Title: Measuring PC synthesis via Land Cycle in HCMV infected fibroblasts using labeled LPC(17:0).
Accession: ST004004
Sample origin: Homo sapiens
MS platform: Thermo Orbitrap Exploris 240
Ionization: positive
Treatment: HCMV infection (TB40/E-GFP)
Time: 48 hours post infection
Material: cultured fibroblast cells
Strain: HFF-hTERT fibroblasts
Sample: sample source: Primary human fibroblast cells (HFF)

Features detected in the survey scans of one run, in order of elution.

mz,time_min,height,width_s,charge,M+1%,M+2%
284.1411,16.64,3.1e4,3,-,-,-
574.4101,16.64,3.0e4,19,-,-,-
744.7082,16.64,2.9e4,16,-,-,-
647.4582,16.64,2.8e4,9,-,-,-
261.1486,16.64,2.7e4,6,-,-,-
705.5188,16.64,2.6e4,8,-,-,-
428.2795,16.64,2.6e4,13,-,-,-
979.8525,16.64,2.5e4,14,-,-,-
768.4135,16.65,3.4e4,7,-,-,-
450.2124,16.65,3.1e4,40,-,-,-
489.3404,16.65,3.1e4,20,-,-,-
459.1334,16.65,3.1e4,9,-,-,-
701.2534,16.65,2.9e4,35,-,-,-
574.2026,16.65,2.5e4,22,-,-,-
534.3426,16.66,4.2e4,14,-,-,-
645.5761,16.66,3.5e4,19,-,-,-
352.3057,16.66,3.0e4,22,-,-,-
658.5097,16.68,2.9e4,9,-,-,-
459.1908,16.68,2.6e4,34,-,-,-
480.3226,16.69,3.5e4,24,-,-,-
675.5079,16.69,3.0e4,16,-,-,-
908.8624,16.69,2.9e4,12,-,-,-
622.4106,16.69,2.5e4,5,-,-,-
559.4247,16.69,2.4e4,8,-,-,-
474.2847,16.70,3.3e4,7,-,-,-
360.2076,16.70,2.5e4,11,-,-,-
420.8850,16.71,3.0e4,33,-,-,-
474.0711,16.71,3.0e4,13,-,-,-
627.2345,16.71,2.9e4,8,-,-,-
512.3371,16.71,2.6e4,3,-,-,-
325.1410,16.71,2.4e4,4,-,-,-
752.4006,16.72,3.8e4,21,-,-,-
341.3050,16.72,3.5e4,10,-,-,-
940.8317,16.72,2.7e4,6,-,-,-
305.2686,16.72,2.6e4,6,-,-,-
659.4474,16.72,2.6e4,7,-,-,-
943.8508,16.72,2.5e4,4,-,-,-
603.4505,16.72,2.4e4,9,-,-,-
794.4474,16.73,3.0e4,8,-,-,-
520.3274,16.73,2.9e4,7,-,-,-
